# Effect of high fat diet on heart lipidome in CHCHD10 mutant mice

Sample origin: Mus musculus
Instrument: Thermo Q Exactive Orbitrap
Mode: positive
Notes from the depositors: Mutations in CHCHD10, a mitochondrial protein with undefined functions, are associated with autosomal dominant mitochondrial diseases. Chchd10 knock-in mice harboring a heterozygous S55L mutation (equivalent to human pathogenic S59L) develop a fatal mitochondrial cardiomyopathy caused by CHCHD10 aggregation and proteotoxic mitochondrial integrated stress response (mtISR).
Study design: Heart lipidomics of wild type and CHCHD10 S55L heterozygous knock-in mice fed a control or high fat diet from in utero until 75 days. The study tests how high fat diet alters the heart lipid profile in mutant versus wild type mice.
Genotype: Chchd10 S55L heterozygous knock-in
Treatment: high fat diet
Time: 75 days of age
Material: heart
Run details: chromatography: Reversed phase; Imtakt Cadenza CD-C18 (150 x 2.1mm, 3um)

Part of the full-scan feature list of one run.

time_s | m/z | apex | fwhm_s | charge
1362 | 578.5867 | 3.6e5 | 7 | -
1362 | 593.5143 | 3.2e5 | 7 | -
1362 | 690.6748 | 2.6e5 | 8 | -
1363 | 787.6654 | 2.4e6 | 22 | -
1363 | 886.7492 | 2.3e6 | 23 | 1
1363 | 836.7325 | 1.8e6 | 44 | -
1363 | 829.7240 | 1.1e6 | 31 | -
1363 | 869.7226 | 1.0e6 | 19 | 1
1363 | 676.6579 | 8.1e5 | 12 | 1
1363 | 682.6694 | 7.6e5 | 10 | 1
1363 | 712.6812 | 7.5e5 | 8 | 1
1363 | 591.5709 | 6.7e5 | 10 | -
1363 | 369.3360 | 5.4e5 | 8 | -
1363 | 702.6374 | 5.1e5 | 9 | -
1363 | 810.6586 | 5.1e5 | 17 | -
1363 | 383.3302 | 5.0e5 | 21 | -
1363 | 831.7402 | 4.8e5 | 20 | -
1363 | 658.6471 | 4.6e5 | 10 | 1
1363 | 723.7315 | 4.4e5 | 8 | -
1363 | 872.7717 | 3.9e5 | 8 | -
1363 | 783.5722 | 3.8e5 | 12 | -
1363 | 896.7403 | 3.7e5 | 8 | -
1363 | 876.8012 | 3.6e5 | 14 | -
1363 | 902.8179 | 3.6e5 | 7 | -
1363 | 643.5282 | 3.4e5 | 7 | -
1363 | 340.2923 | 3.4e5 | 20 | -
1363 | 859.4872 | 3.4e5 | 6 | -
1363 | 660.5573 | 3.1e5 | 12 | -
1363 | 663.5760 | 3.0e5 | 8 | -
1363 | 556.4405 | 2.4e5 | 12 | -
1364 | 881.7583 | 2.2e6 | 19 | 1
1364 | 587.5043 | 1.1e6 | 9 | 1
1364 | 737.7479 | 1.0e6 | 8 | 1
1364 | 694.6817 | 1.0e6 | 6 | 1
1364 | 609.5815 | 9.9e5 | 7 | 1
1364 | 751.7651 | 9.7e5 | 8 | 1
1364 | 1058.8353 | 8.9e5 | 12 | 1
1364 | 792.5534 | 8.8e5 | 10 | 1
1364 | 565.5546 | 8.2e5 | 7 | 1
1364 | 708.6968 | 7.8e5 | 7 | -
